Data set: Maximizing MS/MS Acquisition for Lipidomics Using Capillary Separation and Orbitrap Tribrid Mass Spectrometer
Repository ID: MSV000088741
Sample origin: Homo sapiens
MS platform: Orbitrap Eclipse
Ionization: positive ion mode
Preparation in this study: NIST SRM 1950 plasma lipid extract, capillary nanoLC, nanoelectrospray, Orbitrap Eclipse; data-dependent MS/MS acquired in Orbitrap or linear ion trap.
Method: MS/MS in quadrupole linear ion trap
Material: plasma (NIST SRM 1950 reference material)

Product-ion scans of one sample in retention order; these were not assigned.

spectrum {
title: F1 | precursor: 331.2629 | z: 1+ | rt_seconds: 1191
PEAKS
57.0621   131
98.9911   63
149.1230   35
257.2671   83
275.0771   1000
}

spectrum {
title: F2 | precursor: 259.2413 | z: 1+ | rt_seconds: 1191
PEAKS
55.0060   272
57.0190   429
66.8970   189
69.0420   476
81.0610   389
95.0790   460
101.0300   365
105.0591   401
107.1040   246
109.1500   674
111.0500   461
121.1240   356
122.9751   658
128.9220   224
132.9611   241
135.1470   622
147.1570   462
149.0450   1000
156.9000   180
161.0380   294
163.0300   326
175.1220   738
177.1980   333
189.0671   219
203.0060   351
215.1461   178
217.1670   552
241.1521   198
}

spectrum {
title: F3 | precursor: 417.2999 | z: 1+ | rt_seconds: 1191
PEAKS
57.0001   191
69.0471   168
70.9591   212
81.0750   66
83.0340   103
85.0491   108
87.0380   83
109.1090   58
119.0851   584
120.1620   335
121.0230   140
123.0040   52
125.0620   104
148.9740   536
166.9830   52
249.0380   109
268.9651   315
271.3210   47
284.7640   115
285.0900   179
305.1201   398
314.2591   65
346.7250   57
347.0760   57
351.0750   128
353.0150   83
361.2570   1000
399.3470   82
}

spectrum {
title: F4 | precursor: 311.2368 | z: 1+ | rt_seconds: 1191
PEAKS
54.9721   31
56.9790   112
71.1051   69
73.0510   87
83.0940   53
85.0561   38
91.0300   72
95.0970   52
97.1340   65
109.1400   23
111.1190   28
121.0600   20
123.0540   19
145.0440   19
149.1310   23
159.0510   22
185.0970   18
199.1500   34
209.2370   21
213.2170   24
221.0620   378
225.0210   181
227.0290   40
229.2660   19
239.0491   420
255.1801   56
293.2120   49
311.2401   1000
}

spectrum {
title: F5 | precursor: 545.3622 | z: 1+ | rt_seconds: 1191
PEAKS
104.0950   309
105.0820   67
121.1040   47
123.0360   48
177.2090   32
184.0161   463
185.0311   120
233.1180   48
243.1421   96
245.0390   53
265.1400   46
267.2450   33
301.1550   1000
398.1810   60
399.0751   32
413.3311   56
415.4120   33
433.3110   46
443.3640   41
444.2461   75
457.2800   66
485.4960   68
486.3080   106
489.3510   493
500.4051   166
509.5881   34
513.3730   421
527.3690   191
}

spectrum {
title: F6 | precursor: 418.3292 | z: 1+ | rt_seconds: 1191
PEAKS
56.9901   258
68.9561   64
71.1040   188
81.0390   69
83.0510   69
85.1071   100
95.0210   103
97.1360   62
116.9751   774
119.0471   63
120.1431   73
123.1560   54
134.0640   152
142.0170   105
148.9031   142
149.9430   57
163.9770   771
270.0440   171
285.2130   78
305.9750   63
341.3181   712
352.0421   68
353.7861   50
354.1980   47
361.1801   69
362.2000   337
383.3500   1000
401.3030   60
}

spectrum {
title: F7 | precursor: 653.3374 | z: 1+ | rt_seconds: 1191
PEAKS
68.0391   59
68.9730   263
71.0810   156
85.0440   70
85.9721   1000
87.0490   137
109.0220   62
112.0000   66
130.1050   271
184.0201   72
265.3340   81
339.3000   64
353.8641   119
384.8650   150
399.8180   121
422.0550   60
422.3970   79
429.3740   59
449.2390   67
482.8910   82
485.1070   71
510.8520   125
525.7811   82
526.5680   76
541.1800   60
552.8900   216
597.2750   112
635.3771   155
}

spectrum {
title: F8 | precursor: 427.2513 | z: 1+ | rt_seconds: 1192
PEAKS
57.0251   100
81.0790   33
97.1340   36
121.1171   139
139.1140   340
149.1040   32
185.1290   333
203.0370   1000
203.7640   38
228.9310   43
}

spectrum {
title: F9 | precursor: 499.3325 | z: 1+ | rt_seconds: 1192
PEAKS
387.3120   47
388.2751   144
443.3680   147
444.2920   1000
}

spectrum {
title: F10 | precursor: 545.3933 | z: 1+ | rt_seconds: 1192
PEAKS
95.0381   80
104.1040   369
105.0820   166
123.0790   56
132.9550   43
137.1601   75
184.0520   543
185.0630   86
227.1361   51
243.2030   109
247.1840   63
301.2250   1000
315.0950   46
405.1060   46
411.2460   79
429.3980   45
433.0651   70
433.4440   43
443.2790   141
444.3080   233
457.4471   90
471.2671   69
485.2831   66
486.2310   107
489.3530   435
500.2591   234
513.3680   329
527.3860   277
}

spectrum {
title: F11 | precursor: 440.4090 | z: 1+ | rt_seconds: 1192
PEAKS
57.0050   36
62.0450   34
69.0100   39
71.0080   67
81.0291   48
85.0360   68
102.0090   45
123.1340   74
127.0540   50
142.0431   91
143.0721   63
156.0950   40
174.0580   68
184.1581   68
202.1800   50
283.1941   209
300.0550   33
300.3760   97
314.7330   40
328.0590   37
340.3100   1000
380.2440   160
382.3370   46
384.1060   66
384.4710   78
386.8491   31
422.5110   80
423.4350   46
}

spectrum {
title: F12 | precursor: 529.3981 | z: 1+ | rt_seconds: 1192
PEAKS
56.9230   36
59.9880   34
69.0540   31
70.9810   53
81.0810   36
83.0940   51
84.9910   95
87.0021   39
87.9290   33
89.0150   95
96.8900   38
102.0961   680
104.0611   721
133.1010   62
180.9161   37
184.0540   1000
201.0601   47
202.0121   45
227.0830   51
228.2890   48
345.3900   40
387.0030   43
415.3300   47
457.3521   54
465.2500   38
475.3331   92
510.4341   220
511.1060   48
}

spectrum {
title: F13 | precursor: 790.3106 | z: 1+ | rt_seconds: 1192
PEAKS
80.9650   128
82.9320   169
84.0930   114
111.0160   100
121.9911   88
123.0250   95
184.0470   1000
254.1200   88
270.3210   176
295.2401   192
313.3000   163
314.3280   182
334.2991   118
475.8560   167
489.7530   232
490.0860   334
490.5450   89
491.0180   315
520.1411   179
521.3190   93
534.0220   341
535.1960   114
536.2670   87
634.4560   89
732.7811   114
734.1460   103
774.2440   247
774.6030   141
}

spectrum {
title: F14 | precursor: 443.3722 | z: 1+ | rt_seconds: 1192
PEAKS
331.1721   307
387.2111   1000
}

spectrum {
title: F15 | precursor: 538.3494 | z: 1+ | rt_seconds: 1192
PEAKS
73.0010   157
104.1140   610
148.9680   273
150.0491   103
167.0350   291
184.0560   355
222.9120   176
225.1160   160
227.0700   127
281.2060   82
282.3020   94
282.9720   324
298.9680   934
299.7510   95
300.1990   293
300.9991   1000
347.0331   169
360.9320   181
415.2451   144
417.0270   379
417.3790   93
419.2220   88
425.9990   102
482.3371   143
491.3170   109
504.8860   133
505.2760   142
520.6510   87
}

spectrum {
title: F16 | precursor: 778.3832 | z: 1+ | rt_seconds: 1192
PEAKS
81.0191   110
95.0510   81
96.9611   74
142.1561   482
184.1280   1000
239.0830   122
273.1220   66
354.1920   83
355.1271   108
358.8950   65
385.2980   65
385.8900   74
387.1390   77
427.9531   115
428.8130   72
441.2201   89
441.8250   70
490.0310   103
513.1710   94
513.9190   86
522.2820   172
524.4581   79
534.0450   74
544.8970   75
570.9470   72
580.9370   65
595.3430   117
717.9771   242
}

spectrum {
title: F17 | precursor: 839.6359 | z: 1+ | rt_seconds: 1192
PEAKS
86.0600   33
184.1440   307
185.0870   35
413.1750   40
441.2190   31
449.3860   1000
585.2441   47
639.3630   39
651.1110   39
821.5450   56
}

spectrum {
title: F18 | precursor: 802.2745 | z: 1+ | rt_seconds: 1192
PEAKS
69.1010   64
80.9970   130
83.0760   115
86.0580   132
94.9180   106
109.0920   105
123.1170   86
137.1811   104
147.0630   103
168.0061   68
169.0110   69
184.0791   1000
184.8990   94
185.2220   79
200.2441   88
245.1910   135
263.2061   514
267.9711   85
280.3311   563
281.3391   173
283.2960   66
284.2961   355
306.2960   525
310.2021   236
324.3250   149
507.2180   75
784.1880   154
784.5070   129
}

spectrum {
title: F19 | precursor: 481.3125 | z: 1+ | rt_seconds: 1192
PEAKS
71.0660   152
81.0171   97
82.9960   81
86.1080   107
88.9941   312
96.9940   93
104.1231   1000
105.0750   382
107.0341   81
108.9980   94
124.8451   82
133.0831   420
138.0711   121
168.1310   631
177.0530   133
184.0590   502
198.2160   93
226.1141   151
227.0350   104
243.9370   83
283.1100   227
341.3040   481
378.3560   115
422.2950   690
436.3330   149
447.4901   143
464.2431   207
465.2890   167
}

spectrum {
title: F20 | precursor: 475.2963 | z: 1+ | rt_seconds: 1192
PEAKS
56.9030   46
71.0240   30
74.0090   43
91.0220   63
95.0370   33
97.0831   55
109.0280   31
111.1100   35
123.1021   38
149.0011   52
165.0151   48
216.1161   36
251.0820   65
307.1520   411
315.3850   40
334.2121   39
345.2110   47
362.2630   118
362.7600   55
363.1360   1000
418.2640   54
419.1960   516
439.2590   31
457.4000   141
}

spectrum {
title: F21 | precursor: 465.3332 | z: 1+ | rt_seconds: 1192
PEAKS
57.0240   182
71.0550   346
72.9350   182
74.0430   278
81.0540   228
82.9211   120
91.0730   150
95.0130   181
108.9540   307
111.0310   128
121.0180   151
125.1051   150
135.0060   198
149.0301   285
167.0370   126
283.2130   139
335.1761   117
344.0811   135
353.3180   212
360.0021   238
360.8710   166
361.3010   159
362.0261   1000
405.1640   140
409.1550   569
429.2931   177
432.2371   466
447.4531   879
}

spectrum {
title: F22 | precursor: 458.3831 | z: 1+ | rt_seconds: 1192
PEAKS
72.9970   40
91.0590   39
109.0541   31
127.0790   45
149.0061   119
166.9881   86
199.1200   31
202.1220   31
221.0280   98
225.1020   212
227.0530   34
235.0421   43
239.0820   145
280.9280   32
284.8441   31
291.1471   361
295.0821   67
299.0510   134
347.1811   1000
369.1511   41
381.4340   46
403.2180   313
}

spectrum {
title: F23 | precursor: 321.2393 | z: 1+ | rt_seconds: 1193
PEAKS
56.9001   316
67.0830   68
69.0540   233
70.9780   189
81.1080   238
83.0700   178
85.1190   186
93.0360   87
95.0720   278
97.1061   261
99.0240   356
107.1481   69
109.0970   171
111.1031   175
121.0941   140
123.0880   218
125.0351   86
135.1420   96
149.0880   140
153.1650   123
163.0431   123
167.1271   104
181.0441   72
209.0370   86
247.1470   72
251.2371   104
265.1390   1000
303.1480   186
}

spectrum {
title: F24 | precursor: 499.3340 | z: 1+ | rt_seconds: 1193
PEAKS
388.2170   73
389.2770   125
444.3360   250
445.2890   1000
}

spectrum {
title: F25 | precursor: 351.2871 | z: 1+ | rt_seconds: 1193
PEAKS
54.9870   25
56.9940   91
58.9771   21
66.9070   34
68.9340   50
71.0560   48
81.0931   54
83.0371   36
95.0620   104
97.0120   70
101.0440   140
120.9850   27
123.0520   79
149.0761   26
161.1420   35
163.1451   22
171.2081   25
184.0391   33
193.1440   46
269.0150   31
270.8060   29
277.0091   23
284.3200   27
295.0740   49
315.1180   32
323.3181   30
333.3250   56
351.2910   1000
}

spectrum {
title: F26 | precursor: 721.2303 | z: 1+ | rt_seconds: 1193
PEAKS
66.9270   95
68.9620   55
71.0401   148
80.9870   150
85.0690   196
95.1040   573
123.1531   93
182.2021   157
183.1380   834
184.1601   51
202.0750   38
244.1151   1000
407.2100   31
521.3330   76
521.9711   730
661.4401   43
661.8840   31
704.2730   801
705.1230   38
}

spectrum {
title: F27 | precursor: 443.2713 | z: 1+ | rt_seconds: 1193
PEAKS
331.2170   292
387.2140   1000
}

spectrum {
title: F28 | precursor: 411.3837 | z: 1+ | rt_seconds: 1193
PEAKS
56.9491   293
67.0050   222
68.9990   387
71.0461   233
81.0250   597
83.1200   565
85.0061   184
95.0630   1000
97.0640   527
109.1021   703
111.1250   422
112.0610   147
121.0401   146
123.1410   516
135.1430   185
137.1340   261
149.0691   167
151.0760   204
191.1390   291
203.1940   165
205.1420   145
299.1890   234
327.0900   320
355.1450   319
355.6530   185
369.0390   125
375.4080   240
393.3511   171
}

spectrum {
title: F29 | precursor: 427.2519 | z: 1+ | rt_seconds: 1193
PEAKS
57.0331   140
71.0421   164
97.1140   45
111.1380   32
121.0900   99
122.0660   62
139.0851   258
140.0381   155
185.1091   253
186.1080   149
203.1060   1000
204.1261   592
228.9680   30
}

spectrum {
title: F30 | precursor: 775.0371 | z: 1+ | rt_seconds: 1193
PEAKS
72.8870   163
184.0590   769
224.9380   192
239.1510   391
240.1660   181
300.0431   140
311.2500   1000
356.2110   155
383.7330   345
397.8690   139
398.8030   137
399.7610   185
400.0751   144
425.7710   415
440.8150   517
468.0040   493
510.0670   868
513.9061   446
525.7870   312
536.1480   149
536.8760   249
541.8740   626
578.0110   394
591.1641   133
602.8120   133
604.8911   341
648.7471   172
715.1100   572
}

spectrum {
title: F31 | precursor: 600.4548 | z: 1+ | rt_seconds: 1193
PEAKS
85.0381   115
89.0021   32
100.1060   106
117.9681   43
123.1310   62
124.1681   150
133.1430   34
226.0010   73
227.0930   60
246.0410   178
247.0590   62
265.9850   110
267.0451   47
283.2141   396
286.0870   94
304.0080   86
305.0881   42
318.1880   147
356.2920   94
430.3020   34
432.3141   41
443.2820   842
486.3521   43
487.3320   113
488.3730   353
499.3200   1000
543.3751   34
544.3521   321
}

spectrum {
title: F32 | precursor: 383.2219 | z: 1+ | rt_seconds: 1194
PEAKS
57.0031   897
67.0320   118
71.0670   377
81.0190   240
83.0380   248
85.0400   387
95.1040   454
109.1260   327
121.1280   50
123.0390   178
125.1531   37
137.0411   74
157.1370   38
159.0510   41
187.0640   93
197.1911   127
213.0620   93
215.0620   90
225.1331   69
229.1490   36
253.1100   35
267.2550   131
271.1560   842
309.0811   35
325.2710   45
327.1750   1000
339.1730   38
365.2110   79
}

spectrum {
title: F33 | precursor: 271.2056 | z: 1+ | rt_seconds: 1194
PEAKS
54.9601   210
56.9991   1000
69.0460   247
71.0220   166
81.0161   209
83.0471   165
84.9970   132
88.0440   200
95.0440   230
99.0810   119
107.0270   122
109.1100   274
123.0810   146
129.0241   114
133.0831   109
142.0620   346
147.0481   347
159.0461   198
169.1000   102
173.0810   103
187.0880   220
189.0451   184
201.2150   97
213.0400   101
215.0220   358
225.0420   338
228.9730   448
253.1931   222
}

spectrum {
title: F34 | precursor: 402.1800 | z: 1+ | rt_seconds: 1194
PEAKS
56.9720   207
72.9740   169
90.9150   124
99.0561   1000
100.0360   459
129.0190   128
148.9810   205
149.9750   162
167.0610   197
167.9850   162
171.0910   348
185.0911   222
221.0650   389
222.0000   468
225.0150   737
226.0820   809
226.8790   129
235.0580   273
239.1080   365
240.0540   541
291.0790   849
295.0240   180
296.0610   595
299.1460   155
300.0650   268
314.0030   122
347.1490   831
385.2580   272
}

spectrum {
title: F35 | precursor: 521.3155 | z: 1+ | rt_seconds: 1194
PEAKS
61.9211   50
104.1401   668
184.0961   1000
339.2710   33
504.4210   143
}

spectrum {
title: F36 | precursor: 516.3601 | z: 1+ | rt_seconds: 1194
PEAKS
388.1000   46
443.2300   149
444.3281   1000
499.3800   35
500.3550   894
}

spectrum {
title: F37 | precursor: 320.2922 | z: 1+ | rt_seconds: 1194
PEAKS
56.9660   420
67.0400   265
69.0341   440
71.0670   353
72.8930   258
81.0821   1000
82.0401   407
83.0791   264
85.0371   259
88.9731   215
94.9920   766
95.9291   377
97.0950   357
99.1021   900
109.0980   878
110.1041   259
111.0830   227
120.0771   207
120.9330   400
122.0760   312
123.0361   438
133.0990   326
218.2360   190
232.0171   297
258.1880   229
302.1790   556
302.9201   252
303.3781   374
}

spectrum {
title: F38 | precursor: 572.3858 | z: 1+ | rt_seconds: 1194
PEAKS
74.0200   172
123.1020   36
184.0340   36
355.2360   62
369.3860   52
370.4211   83
371.4070   79
372.3781   67
383.2440   80
387.1811   58
411.3550   132
443.2850   1000
499.3680   880
}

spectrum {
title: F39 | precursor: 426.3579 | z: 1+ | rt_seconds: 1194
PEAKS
69.0060   55
81.0221   49
85.0411   114
101.0551   38
113.0770   51
123.1570   131
131.0611   1000
184.0500   75
202.0540   224
228.9530   128
271.0270   71
311.2631   175
324.3380   44
326.2841   503
341.2920   61
368.3810   228
370.3350   52
}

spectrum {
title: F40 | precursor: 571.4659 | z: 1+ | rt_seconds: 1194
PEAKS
81.1080   28
123.1230   118
124.0691   92
125.1030   24
311.3280   21
312.3640   51
314.2880   35
368.4221   129
369.0220   19
369.4250   423
370.3930   533
371.3680   444
396.3550   18
397.3920   34
571.4691   1000
}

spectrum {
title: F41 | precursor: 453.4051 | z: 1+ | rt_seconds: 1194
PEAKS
88.0790   144
142.0421   1000
435.3760   34
}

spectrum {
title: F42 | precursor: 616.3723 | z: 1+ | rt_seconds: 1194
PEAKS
81.0240   47
123.1170   108
140.9181   38
142.1020   252
184.0101   83
202.0240   162
216.1540   148
225.9730   226
246.0450   765
265.9951   608
285.1631   70
286.0110   208
304.0641   1000
314.3631   148
324.1890   39
327.2910   37
363.1510   46
425.7661   68
426.7771   50
432.7000   39
443.3100   132
450.7850   59
485.2050   137
499.3840   89
533.3120   82
545.0020   122
598.4971   56
599.4371   82
}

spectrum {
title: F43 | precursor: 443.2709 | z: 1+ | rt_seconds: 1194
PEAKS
56.9691   79
71.0301   110
121.1151   49
139.1230   148
185.1091   280
203.1190   1000
331.1580   55
332.1560   150
387.2750   99
388.2610   606
}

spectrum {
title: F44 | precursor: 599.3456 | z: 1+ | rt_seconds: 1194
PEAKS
100.1130   170
184.1860   33
206.2060   31
226.0020   262
246.0311   547
266.0320   331
285.9970   94
304.2220   185
314.3720   111
431.2110   164
444.2810   49
487.2961   853
500.3760   66
543.4061   1000
}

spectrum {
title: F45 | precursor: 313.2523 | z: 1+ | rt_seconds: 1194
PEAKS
57.0300   146
58.0751   30
60.0220   523
61.0000   74
71.0871   76
85.1190   40
91.0940   1000
99.1040   56
149.0211   449
}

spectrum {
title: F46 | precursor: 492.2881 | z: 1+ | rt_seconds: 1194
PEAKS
56.8920   72
71.0610   103
74.0751   298
83.0570   73
85.0931   189
102.1080   1000
109.0800   56
123.0901   96
124.0760   46
148.9970   142
195.0281   150
195.8830   39
221.2791   40
271.0500   543
284.7480   74
285.1490   88
327.2411   852
351.1300   62
363.1520   325
377.3680   123
383.2300   708
418.2720   41
419.4510   154
432.3600   40
436.1560   80
456.5001   73
474.2920   60
474.9400   62
}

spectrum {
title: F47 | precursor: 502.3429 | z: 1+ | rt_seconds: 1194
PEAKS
88.0720   68
308.3380   34
388.2050   32
389.1640   57
390.2801   114
444.2770   40
445.2900   368
446.3420   1000
502.3470   302
}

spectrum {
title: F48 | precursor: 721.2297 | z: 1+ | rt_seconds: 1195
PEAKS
68.9830   47
71.0750   38
81.0361   47
88.0030   44
89.0910   60
95.0571   70
109.0760   52
110.0690   36
133.0391   95
165.0961   58
175.1350   32
183.1541   64
184.0800   1000
224.9020   75
227.0220   56
230.2021   102
245.1251   85
341.3781   33
424.2230   37
440.2770   31
496.4081   44
522.9580   34
539.2460   33
539.6880   34
623.1990   36
666.6161   44
705.0281   124
705.4610   45
}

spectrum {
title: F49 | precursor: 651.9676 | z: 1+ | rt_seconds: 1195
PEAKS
359.8770   79
383.6800   335
384.1261   132
385.1790   92
396.6970   69
398.2690   141
399.7320   202
425.6861   251
426.3810   142
438.9450   92
439.9060   65
440.6870   159
454.0670   65
467.7260   565
468.0780   189
469.0081   96
481.0080   68
482.7130   200
484.0390   108
509.8061   434
510.7990   110
524.8790   770
550.9140   90
551.9270   1000
556.9780   69
583.6990   117
584.0110   144
634.0240   65
}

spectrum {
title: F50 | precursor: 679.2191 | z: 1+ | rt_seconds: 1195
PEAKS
179.1220   184
184.0560   740
202.1441   1000
265.8250   192
359.1081   186
368.4271   421
385.8621   201
386.8970   639
401.6660   323
402.0590   234
428.9900   780
443.3860   216
469.9211   264
470.7470   763
471.1711   221
493.5670   229
511.6030   180
512.7830   557
513.2190   180
521.3320   393
527.5801   361
528.1451   480
554.8530   820
555.1851   605
587.0490   255
619.2300   203
661.2510   297
661.6611   287
}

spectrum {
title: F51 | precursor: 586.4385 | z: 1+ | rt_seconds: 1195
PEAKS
88.1100   1000
102.1080   38
109.1231   35
443.3350   317
499.2380   270
499.6000   46
568.3090   65
}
